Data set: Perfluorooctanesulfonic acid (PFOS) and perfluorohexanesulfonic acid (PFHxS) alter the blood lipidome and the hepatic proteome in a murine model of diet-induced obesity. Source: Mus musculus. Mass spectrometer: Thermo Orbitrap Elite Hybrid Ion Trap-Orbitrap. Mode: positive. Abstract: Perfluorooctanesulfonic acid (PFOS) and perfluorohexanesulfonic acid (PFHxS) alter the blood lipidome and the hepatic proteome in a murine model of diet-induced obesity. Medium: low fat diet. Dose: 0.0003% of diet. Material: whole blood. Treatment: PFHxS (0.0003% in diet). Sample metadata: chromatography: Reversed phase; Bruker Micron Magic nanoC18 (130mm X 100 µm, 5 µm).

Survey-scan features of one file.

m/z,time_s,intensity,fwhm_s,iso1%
454.867,1753,1.4e3,14,-
392.288,1753,1.1e3,43,-
1059.791,1753,6.6e2,46,-
653.124,1755,1.5e3,368,-
469.329,1755,7.3e2,32,-
471.096,1756,7.7e2,27,-
394.301,1763,1.8e3,20,-
653.143,1763,7.6e2,43,-
390.111,1763,6.4e2,44,-
527.069,1763,6.3e2,32,-
584.275,1766,2.1e3,17,30
371.316,1766,1.9e3,37,29
452.870,1769,1.5e3,8,-
606.257,1769,1.1e3,15,-
1043.534,1769,8.5e2,15,126
379.173,1769,6.1e2,31,-
493.030,1770,6.9e2,40,-
431.092,1771,1.1e3,56,-
486.112,1774,1.2e3,42,-
366.225,1774,7.0e2,14,-
564.140,1777,3.2e3,11,31
469.106,1779,6.7e2,12,-
592.324,1779,6.0e2,15,-
598.299,1782,1.3e3,11,-
365.157,1782,7.5e2,78,-
356.103,1794,1.4e3,13,-
821.820,1794,6.3e2,22,-
832.241,1796,8.2e2,41,-
469.329,1796,6.2e2,30,-
655.122,1796,6.1e2,16,-
432.090,1797,8.2e2,16,-
414.090,1797,6.1e2,41,-
558.348,1801,6.1e2,10,-
454.867,1803,7.1e2,28,-
602.375,1819,9.2e2,11,-
399.178,1820,6.2e2,6,-
476.199,1822,7.8e2,40,-
430.888,1828,6.3e3,8,-
442.338,1830,8.5e2,23,-
425.311,1830,7.9e2,24,-
447.293,1833,2.0e3,26,34
412.267,1833,1.3e3,9,-
646.401,1833,9.7e2,9,-
815.214,1834,6.9e2,37,-
447.123,1842,2.6e3,156,-
414.080,1843,6.2e2,43,-
432.090,1845,8.2e2,54,-
471.306,1845,6.5e2,16,-
974.813,1848,6.2e2,32,-
690.427,1850,7.0e2,12,-
419.995,1850,6.2e2,48,-
428.891,1851,1.9e3,25,-
413.097,1851,1.6e3,17,-
452.870,1851,1.1e3,27,-
751.439,1853,1.1e3,15,-
359.064,1855,6.1e2,14,-
373.220,1858,1.1e3,33,-
443.141,1858,7.9e2,107,-
934.947,1858,7.7e2,11,108
608.210,1858,6.2e2,45,-
419.316,1860,7.3e2,57,-
373.105,1863,6.3e2,81,-
481.064,1865,3.3e3,20,36
369.123,1865,8.3e2,9,-
441.072,1866,6.2e3,18,30
476.109,1866,1.4e3,17,-
582.103,1866,7.0e2,111,-
459.083,1868,3.4e3,18,28
469.329,1868,6.9e2,61,-
383.080,1868,6.5e2,11,-
617.137,1869,8.5e2,17,-
680.928,1869,6.0e2,21,-
427.194,1871,6.7e2,57,-
467.225,1872,1.6e3,12,-
469.106,1872,8.7e2,22,-
445.243,1874,1.0e3,11,-
451.164,1876,6.8e2,11,-
688.199,1877,6.1e2,31,-
385.183,1885,6.0e2,43,-
680.427,1888,7.6e2,24,-
454.053,1889,1.6e3,32,-
379.173,1889,9.3e2,32,-
414.061,1891,5.8e3,22,30
432.071,1891,1.1e3,22,-
449.097,1893,6.8e2,35,-
584.356,1894,1.2e3,12,-
464.150,1896,6.8e2,11,-
655.122,1900,7.0e2,79,-
477.000,1900,6.1e2,36,-
356.073,1908,2.1e3,338,-
601.189,1908,8.1e2,14,-
360.032,1908,7.3e2,15,-
471.184,1909,7.9e2,9,-
743.193,1909,7.2e2,77,-
471.307,1910,2.4e3,18,35
689.158,1910,9.5e2,129,-
597.153,1910,6.9e2,37,-
387.097,1912,1.0e3,20,-
563.089,1912,6.1e2,20,-
625.237,1913,6.5e2,34,-
